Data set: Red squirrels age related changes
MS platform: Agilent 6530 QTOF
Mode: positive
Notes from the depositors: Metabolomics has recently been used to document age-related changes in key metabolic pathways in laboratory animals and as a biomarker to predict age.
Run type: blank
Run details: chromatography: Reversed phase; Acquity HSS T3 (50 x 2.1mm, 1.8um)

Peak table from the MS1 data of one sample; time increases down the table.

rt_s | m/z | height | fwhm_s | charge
1296 | 333.204 | 8.5e3 | 4 | 1
1296 | 463.240 | 6.6e3 | 6 | 1
1296 | 429.264 | 5.2e3 | 5 | 1
1296 | 315.194 | 3.8e3 | 3 | -
1297 | 343.224 | 1.2e4 | 4 | -
1297 | 551.192 | 7.7e3 | 3 | -
1298 | 529.211 | 4.9e3 | 5 | 1
1298 | 471.275 | 1.7e4 | 2 | 1
1298 | 518.324 | 1.4e4 | 8 | -
1298 | 449.292 | 4.5e3 | 4 | -
1298 | 262.618 | 3.3e3 | 5 | -
1299 | 938.575 | 7.0e3 | 3 | 1
1299 | 283.135 | 3.2e3 | 3 | 2
1299 | 368.352 | 3.1e3 | 3 | -
1299 | 487.281 | 9.9e3 | 3 | 2
1299 | 957.593 | 6.9e3 | 3 | 1
1299 | 552.261 | 4.6e3 | 3 | 1
1299 | 548.252 | 4.5e3 | 4 | 1
1299 | 935.609 | 4.4e3 | 3 | -
1299 | 261.618 | 3.9e3 | 4 | -
1299 | 104.107 | 3.7e3 | 4 | -
1300 | 416.316 | 8.4e3 | 3 | -
1300 | 456.309 | 5.1e3 | 3 | 1
1301 | 459.308 | 4.3e3 | 5 | -
1301 | 564.308 | 1.6e4 | 3 | 1
1301 | 445.297 | 7.9e3 | 5 | -
1302 | 341.209 | 1.3e4 | 4 | -
1302 | 467.279 | 1.1e4 | 3 | -
1302 | 321.239 | 3.1e3 | 6 | -
1302 | 342.218 | 3.1e3 | 4 | -
1302 | 322.272 | 9.8e3 | 4 | -
1302 | 255.231 | 7.0e3 | 4 | 1
1302 | 397.239 | 4.7e3 | 5 | -
1302 | 476.366 | 4.3e3 | 3 | -
1303 | 313.238 | 9.0e3 | 4 | -
1303 | 415.283 | 4.6e3 | 3 | -
1303 | 330.266 | 3.6e3 | 4 | -
1303 | 480.320 | 3.3e3 | 4 | -
1303 | 277.217 | 1.6e4 | 4 | 1
1303 | 351.188 | 9.7e3 | 3 | -
1303 | 304.235 | 5.7e3 | 4 | -
1303 | 337.234 | 5.4e3 | 4 | -
1303 | 500.283 | 4.3e3 | 4 | -
1303 | 477.297 | 3.3e3 | 4 | -
1304 | 293.211 | 9.0e3 | 5 | -
1304 | 281.219 | 3.7e3 | 3 | -
1304 | 479.333 | 3.5e3 | 4 | -
1304 | 266.640 | 6.6e3 | 5 | 2
1304 | 365.226 | 4.5e3 | 4 | -
1304 | 501.316 | 3.4e3 | 8 | -
1305 | 529.210 | 7.5e3 | 4 | 1
1305 | 551.193 | 1.3e4 | 4 | 1
1305 | 452.371 | 8.3e3 | 3 | -
1305 | 225.185 | 3.8e3 | 3 | -
1306 | 484.322 | 8.3e3 | 4 | 1
1306 | 511.324 | 7.9e3 | 5 | -
1306 | 345.238 | 5.4e3 | 5 | -
1306 | 475.304 | 5.3e3 | 3 | 1
1307 | 322.270 | 1.0e4 | 2 | -
1307 | 429.296 | 7.8e3 | 3 | 1
1307 | 487.307 | 5.4e3 | 4 | 1
1307 | 249.184 | 4.4e3 | 6 | -
1307 | 282.278 | 4.1e3 | 3 | -
1307 | 323.241 | 4.1e3 | 4 | -
1308 | 199.169 | 1.8e4 | 3 | 1
1308 | 297.242 | 1.5e4 | 3 | -
1308 | 327.232 | 1.1e4 | 10 | -
1308 | 111.117 | 1.0e4 | 3 | 1
1308 | 287.220 | 5.9e3 | 3 | -
1308 | 236.640 | 3.9e3 | 3 | -
1308 | 490.278 | 3.2e3 | 3 | -
1309 | 807.573 | 2.0e4 | 2 | 1
1309 | 410.327 | 1.2e4 | 4 | -
1309 | 278.639 | 1.0e4 | 7 | -
1309 | 785.590 | 5.6e3 | 3 | 1
1309 | 411.325 | 4.4e3 | 3 | -
1309 | 369.381 | 6.3e3 | 5 | 1
1309 | 293.212 | 6.2e3 | 4 | -
1309 | 847.603 | 5.3e3 | 3 | 1
1309 | 772.545 | 4.9e3 | 2 | 1
1309 | 438.312 | 4.5e3 | 4 | -
1309 | 433.293 | 4.0e3 | 6 | 1
1309 | 865.534 | 3.3e3 | 4 | 1
1309 | 735.513 | 3.1e3 | 4 | 1
1310 | 455.324 | 1.7e4 | 3 | 1
1310 | 437.326 | 4.8e3 | 4 | -
1310 | 290.639 | 2.0e4 | 4 | 1
1310 | 476.281 | 9.7e3 | 6 | -
1310 | 402.239 | 8.9e3 | 4 | -
1310 | 291.145 | 6.7e3 | 3 | -
1310 | 298.133 | 6.7e3 | 4 | -
1310 | 365.215 | 5.6e3 | 3 | -
1310 | 561.301 | 3.4e3 | 4 | -
1311 | 327.150 | 7.9e3 | 4 | 1
1311 | 439.310 | 6.8e3 | 4 | -
1311 | 359.204 | 4.0e3 | 6 | -
1311 | 498.265 | 3.2e3 | 3 | -
1311 | 339.158 | 2.2e4 | 4 | 1
1311 | 257.226 | 1.1e4 | 4 | 1
1311 | 239.133 | 9.9e3 | 3 | -
1311 | 296.132 | 6.9e3 | 4 | -
1311 | 285.137 | 6.5e3 | 4 | -
1311 | 361.238 | 5.0e3 | 5 | -
1311 | 300.130 | 3.7e3 | 4 | -
1311 | 279.145 | 3.4e3 | 3 | -
1311 | 140.583 | 3.4e3 | 4 | -
1311 | 385.376 | 3.2e3 | 4 | -
1312 | 347.220 | 2.2e4 | 4 | 1
1312 | 400.379 | 1.7e4 | 4 | 1
1312 | 373.236 | 8.4e3 | 6 | -
1312 | 501.300 | 6.2e3 | 3 | 1
1312 | 307.227 | 5.6e3 | 8 | -
1312 | 512.335 | 4.8e3 | 4 | -
1312 | 534.317 | 3.4e3 | 4 | -
1312 | 500.280 | 1.7e4 | 3 | -
1312 | 503.335 | 7.2e3 | 16 | -
1312 | 506.344 | 5.2e3 | 3 | -
1312 | 308.224 | 4.4e3 | 3 | -
1312 | 521.334 | 3.9e3 | 7 | -
1313 | 504.311 | 1.7e4 | 3 | -
1313 | 368.238 | 4.7e3 | 7 | -
1313 | 286.237 | 4.4e3 | 4 | -
1313 | 537.332 | 3.6e3 | 6 | -
1313 | 281.247 | 1.5e4 | 7 | 1
1313 | 299.258 | 8.9e3 | 4 | 1
1314 | 515.337 | 4.2e3 | 5 | -
1314 | 513.300 | 1.5e4 | 3 | 2
1314 | 987.640 | 6.9e3 | 3 | 1
1314 | 274.626 | 6.3e3 | 4 | -
1314 | 532.282 | 4.4e3 | 5 | -
1314 | 578.277 | 4.1e3 | 4 | 1
1314 | 311.221 | 3.4e3 | 4 | -
1314 | 415.765 | 3.1e3 | 4 | -
1315 | 275.627 | 7.5e3 | 5 | 2
1315 | 574.268 | 5.5e3 | 5 | -
1315 | 578.282 | 4.1e3 | 8 | 1
1315 | 998.663 | 3.8e3 | 5 | -
1316 | 401.197 | 3.4e3 | 3 | -
1316 | 295.226 | 1.0e4 | 4 | 1
1316 | 337.233 | 1.0e4 | 3 | 1
1316 | 452.280 | 9.8e3 | 3 | -
1316 | 255.232 | 5.6e3 | 3 | -
1316 | 469.360 | 4.3e3 | 4 | -
1316 | 429.266 | 3.4e3 | 3 | -
1317 | 285.222 | 9.9e3 | 4 | 1
1317 | 267.210 | 5.6e3 | 3 | -
1317 | 970.634 | 3.5e3 | 3 | 1
1317 | 345.240 | 2.1e4 | 4 | -
1317 | 331.226 | 6.5e3 | 4 | 1
1317 | 437.325 | 6.0e3 | 4 | 1
1317 | 551.337 | 5.1e3 | 3 | -
1317 | 346.248 | 5.0e3 | 4 | -
1317 | 544.341 | 4.4e3 | 3 | -
1317 | 325.217 | 3.5e3 | 3 | -
1317 | 317.210 | 3.4e3 | 4 | -
1317 | 493.315 | 3.2e3 | 5 | -
1318 | 369.241 | 1.8e4 | 4 | 1
1318 | 457.305 | 3.4e3 | 5 | 1
1318 | 485.318 | 3.1e3 | 3 | 1
1318 | 721.572 | 3.1e3 | 5 | 1
1318 | 305.247 | 1.6e4 | 5 | 1
1318 | 454.384 | 9.5e3 | 3 | -
1318 | 329.248 | 6.8e3 | 5 | 1
1318 | 397.305 | 5.9e3 | 3 | -
1318 | 349.238 | 5.6e3 | 4 | 1
1318 | 279.230 | 4.7e3 | 10 | -
1318 | 443.300 | 3.4e3 | 6 | -
1319 | 501.344 | 7.3e3 | 3 | -
1319 | 553.351 | 5.7e3 | 3 | -
1319 | 465.351 | 3.1e3 | 8 | -
1319 | 505.346 | 1.4e4 | 6 | 1
1319 | 402.262 | 4.4e3 | 3 | -
1319 | 424.247 | 3.5e3 | 3 | -
1320 | 972.631 | 3.2e3 | 2 | -
1320 | 487.324 | 4.7e3 | 7 | -
1320 | 600.283 | 4.2e3 | 4 | -
1320 | 526.807 | 3.7e3 | 3 | -
1321 | 539.312 | 2.1e4 | 3 | 2
1321 | 288.634 | 1.5e4 | 4 | 2
1321 | 287.634 | 9.0e3 | 4 | 2
1321 | 289.632 | 7.4e3 | 4 | 1
1321 | 548.301 | 7.1e3 | 3 | 2
1321 | 798.978 | 7.0e3 | 3 | 2
1321 | 526.314 | 6.9e3 | 4 | 1
1321 | 397.310 | 6.9e3 | 4 | 1
1321 | 801.984 | 6.3e3 | 3 | 2
1321 | 604.294 | 6.2e3 | 4 | -
1321 | 558.295 | 5.0e3 | 4 | 1
1321 | 270.278 | 4.0e3 | 3 | -
1321 | 287.134 | 3.7e3 | 3 | -
1321 | 610.308 | 3.4e3 | 3 | -
1322 | 341.265 | 1.0e4 | 5 | -
1322 | 551.315 | 7.1e3 | 2 | 2
1322 | 997.628 | 3.9e3 | 3 | -
1322 | 813.981 | 3.2e3 | 2 | 2
1322 | 509.338 | 9.2e3 | 4 | 1
1322 | 300.633 | 4.8e3 | 4 | 2
1323 | 260.640 | 1.9e4 | 3 | 2
1323 | 500.277 | 1.3e4 | 3 | -
1323 | 258.624 | 4.5e3 | 4 | -
1323 | 532.322 | 4.2e3 | 4 | -
1323 | 563.314 | 3.2e3 | 3 | 2
1323 | 382.273 | 1.5e4 | 5 | 1
1323 | 341.209 | 9.7e3 | 2 | 1
1323 | 303.647 | 4.5e3 | 3 | -
1324 | 327.243 | 4.5e3 | 3 | -
1324 | 385.293 | 2.2e4 | 5 | 1
1324 | 526.295 | 2.1e4 | 3 | -
1324 | 524.280 | 1.3e4 | 3 | -
1324 | 145.954 | 8.8e3 | 17 | 1
1324 | 99.969 | 7.3e3 | 17 | -
1324 | 270.624 | 6.1e3 | 3 | -
1324 | 367.229 | 3.7e3 | 3 | -
1324 | 380.331 | 3.3e3 | 6 | -
1325 | 508.347 | 8.2e3 | 3 | -
1325 | 548.280 | 6.2e3 | 3 | -
1325 | 457.297 | 4.8e3 | 5 | 1
1325 | 101.965 | 3.4e3 | 16 | -
1325 | 184.985 | 1.9e4 | 17 | 1
1325 | 331.226 | 1.2e4 | 4 | -
1325 | 140.994 | 6.7e3 | 41 | -
1325 | 575.385 | 3.4e3 | 3 | -
1325 | 463.329 | 3.3e3 | 6 | -
1326 | 424.363 | 9.2e3 | 5 | -
1326 | 459.310 | 7.8e3 | 4 | 1
1326 | 507.360 | 6.9e3 | 3 | -
1326 | 461.324 | 5.7e3 | 4 | 1
1326 | 721.573 | 4.8e3 | 4 | 1
1326 | 371.266 | 3.5e3 | 2 | 1
1326 | 239.152 | 3.4e3 | 5 | -
1326 | 281.247 | 2.2e4 | 3 | 1
1326 | 337.236 | 1.6e4 | 2 | -
1326 | 315.232 | 1.2e4 | 3 | -
1326 | 299.258 | 1.1e4 | 3 | 1
1326 | 387.253 | 8.9e3 | 3 | 1
1326 | 407.333 | 7.1e3 | 5 | -
1326 | 417.336 | 6.5e3 | 2 | -
1326 | 439.320 | 6.1e3 | 2 | -
1326 | 305.247 | 5.6e3 | 3 | -
1326 | 375.254 | 4.7e3 | 4 | -
1326 | 485.327 | 4.3e3 | 5 | -
1326 | 489.325 | 3.6e3 | 4 | -
1326 | 245.159 | 3.5e3 | 3 | -
1326 | 373.241 | 3.5e3 | 4 | -
1326 | 529.346 | 3.4e3 | 2 | -
1326 | 311.256 | 3.3e3 | 2 | -
1327 | 468.391 | 2.2e4 | 4 | 1
1327 | 451.363 | 1.0e4 | 4 | -
1327 | 496.348 | 7.6e3 | 3 | -
1327 | 324.149 | 6.8e3 | 3 | -
1327 | 306.175 | 4.9e3 | 2 | -
1327 | 283.174 | 4.2e3 | 3 | -
1327 | 347.257 | 3.9e3 | 2 | -
1327 | 512.416 | 1.5e4 | 5 | -
1327 | 604.294 | 5.1e3 | 4 | -
1327 | 104.107 | 3.7e3 | 5 | -
1328 | 288.634 | 2.0e4 | 5 | 2
1328 | 801.983 | 1.1e4 | 3 | 2
1328 | 287.634 | 1.1e4 | 4 | 2
1328 | 289.632 | 9.2e3 | 5 | 1
1328 | 558.295 | 7.3e3 | 3 | -
1328 | 559.299 | 5.9e3 | 5 | 2
1328 | 547.801 | 5.3e3 | 4 | -
1328 | 546.797 | 5.3e3 | 4 | -
1328 | 287.133 | 4.9e3 | 4 | -
1328 | 548.300 | 2.2e4 | 3 | 2
1328 | 807.966 | 1.0e4 | 3 | 2
1328 | 819.965 | 5.5e3 | 4 | 2
1328 | 558.300 | 5.1e3 | 6 | 2
1328 | 806.964 | 4.9e3 | 3 | 2
1328 | 813.984 | 4.6e3 | 4 | 2
1329 | 810.978 | 1.2e4 | 4 | 2
1329 | 551.313 | 2.0e4 | 4 | 2
1329 | 560.301 | 8.1e3 | 4 | 2
1329 | 822.978 | 5.3e3 | 4 | 2
1330 | 561.398 | 2.1e4 | 5 | 1
1330 | 590.323 | 1.7e4 | 4 | 1
1330 | 563.313 | 6.7e3 | 4 | 2
1330 | 556.442 | 5.4e3 | 5 | 1
1330 | 300.634 | 4.3e3 | 5 | -
1330 | 445.299 | 4.1e3 | 3 | -
1330 | 955.583 | 3.2e3 | 3 | -
1331 | 269.248 | 1.3e4 | 4 | 1
1331 | 605.424 | 7.3e3 | 5 | 1
1331 | 979.585 | 4.2e3 | 3 | -
1331 | 258.625 | 3.2e3 | 5 | -
1331 | 973.628 | 2.0e4 | 3 | 1
1331 | 995.621 | 8.5e3 | 3 | 1
1331 | 777.973 | 7.2e3 | 5 | 2
1331 | 536.301 | 7.1e3 | 4 | 2
1331 | 786.978 | 7.1e3 | 3 | 2
1331 | 789.978 | 5.3e3 | 3 | 2
1331 | 506.294 | 4.5e3 | 2 | 2
1331 | 535.302 | 4.2e3 | 4 | 2
1331 | 649.450 | 3.0e3 | 5 | 1
1332 | 774.978 | 8.8e3 | 3 | 2
1332 | 762.977 | 8.7e3 | 3 | 2
1332 | 525.291 | 7.7e3 | 4 | -
1332 | 766.479 | 6.9e3 | 3 | 1
1332 | 184.073 | 4.7e3 | 4 | -
1332 | 277.633 | 3.7e3 | 3 | -
1332 | 297.148 | 6.5e3 | 4 | 2
1332 | 534.299 | 4.9e3 | 3 | -
1332 | 275.635 | 4.6e3 | 4 | -
1332 | 580.295 | 4.4e3 | 4 | 1
1333 | 293.247 | 1.6e4 | 3 | 1
1333 | 454.294 | 1.4e4 | 3 | -
1333 | 276.635 | 7.3e3 | 5 | -
1333 | 240.101 | 5.2e3 | 5 | -
1333 | 958.666 | 3.7e3 | 4 | 1
1333 | 333.242 | 2.0e4 | 4 | 1
1333 | 530.323 | 1.9e4 | 4 | -
1333 | 956.653 | 6.5e3 | 4 | 1
1333 | 980.654 | 4.7e3 | 6 | 1
1333 | 455.308 | 3.9e3 | 2 | -
1333 | 476.281 | 3.7e3 | 2 | -
1334 | 283.263 | 1.3e4 | 4 | 1
1334 | 363.255 | 3.8e3 | 4 | -
1334 | 576.281 | 3.8e3 | 5 | -
1334 | 507.337 | 1.2e4 | 4 | -
1334 | 480.343 | 5.0e3 | 4 | -
1335 | 551.358 | 1.1e4 | 4 | 1
1335 | 461.325 | 1.1e4 | 4 | -
1335 | 292.655 | 6.8e3 | 4 | -
1335 | 403.248 | 6.2e3 | 3 | -
1335 | 385.294 | 3.5e3 | 5 | -
1335 | 145.955 | 1.0e4 | 6 | -
1335 | 409.264 | 9.7e3 | 2 | -
1335 | 99.969 | 8.4e3 | 6 | -
1335 | 477.346 | 6.8e3 | 3 | -
1335 | 297.243 | 5.5e3 | 4 | -
1335 | 116.987 | 5.0e3 | 5 | -
1335 | 371.259 | 3.9e3 | 3 | -
1335 | 481.349 | 3.8e3 | 4 | -
1335 | 167.013 | 3.7e3 | 5 | -
1335 | 549.361 | 3.6e3 | 3 | -
1335 | 577.402 | 3.6e3 | 3 | -
1335 | 142.990 | 3.5e3 | 6 | -
1335 | 126.986 | 3.3e3 | 6 | -
1335 | 369.261 | 3.1e3 | 3 | -
1336 | 381.242 | 2.1e4 | 2 | -
1336 | 505.349 | 1.5e4 | 4 | -
1336 | 487.339 | 1.4e4 | 4 | 1
1336 | 309.241 | 1.3e4 | 7 | 1
1336 | 485.327 | 1.2e4 | 4 | 1
1336 | 331.229 | 1.2e4 | 3 | 1
1336 | 595.382 | 1.2e4 | 4 | -
1336 | 141.960 | 1.1e4 | 6 | -
1336 | 531.361 | 1.0e4 | 2 | -
1336 | 463.336 | 9.3e3 | 4 | -
1336 | 140.995 | 7.9e3 | 6 | -
1336 | 387.255 | 7.0e3 | 3 | -
1336 | 341.252 | 6.9e3 | 3 | -
1336 | 504.322 | 6.8e3 | 4 | -
1336 | 427.252 | 5.9e3 | 2 | -
1336 | 305.246 | 5.9e3 | 4 | -
1336 | 721.573 | 5.3e3 | 3 | -
1336 | 375.253 | 5.1e3 | 3 | 1
1336 | 529.353 | 5.0e3 | 2 | -
1336 | 533.376 | 4.4e3 | 3 | -
1336 | 573.382 | 3.7e3 | 4 | 1
1336 | 369.350 | 3.5e3 | 5 | -
1336 | 101.965 | 3.3e3 | 6 | -
1336 | 431.284 | 3.1e3 | 3 | -
1336 | 639.409 | 1.1e4 | 3 | 1
1336 | 389.268 | 5.9e3 | 3 | -
1336 | 465.353 | 5.4e3 | 4 | -
1336 | 355.280 | 5.3e3 | 2 | -
1337 | 592.338 | 1.5e4 | 2 | 1
1337 | 683.435 | 9.0e3 | 3 | 1
1337 | 982.669 | 7.4e3 | 3 | 1
1337 | 727.462 | 6.0e3 | 4 | -
1337 | 586.306 | 3.6e3 | 2 | -
1337 | 765.988 | 1.4e4 | 2 | 2
1337 | 534.298 | 7.1e3 | 5 | -
1337 | 275.636 | 7.1e3 | 2 | -
1337 | 580.298 | 5.6e3 | 3 | -
1337 | 523.804 | 5.3e3 | 6 | -
1337 | 298.148 | 5.1e3 | 2 | 1
1337 | 526.804 | 3.5e3 | 2 | -
1338 | 771.966 | 1.6e4 | 5 | 2
1338 | 770.967 | 6.3e3 | 5 | 2
1338 | 522.798 | 5.2e3 | 3 | -
1338 | 773.967 | 4.8e3 | 5 | -
1338 | 770.466 | 3.1e3 | 6 | -
1339 | 478.329 | 7.6e3 | 5 | -
1340 | 949.626 | 2.1e4 | 3 | 1
1340 | 773.467 | 5.0e3 | 4 | -
1341 | 787.981 | 7.1e3 | 4 | 2
1341 | 971.609 | 6.4e3 | 3 | 1
1341 | 975.645 | 4.9e3 | 3 | -
1341 | 775.985 | 4.1e3 | 3 | 2
1341 | 468.350 | 3.3e3 | 3 | -
1341 | 540.321 | 1.7e4 | 3 | 2
1341 | 276.634 | 1.5e4 | 4 | 2
1341 | 297.148 | 1.1e4 | 5 | -
1341 | 476.277 | 6.5e3 | 3 | -
1341 | 277.632 | 6.5e3 | 4 | 2
1341 | 298.146 | 4.7e3 | 5 | 2
1341 | 549.810 | 4.1e3 | 3 | -
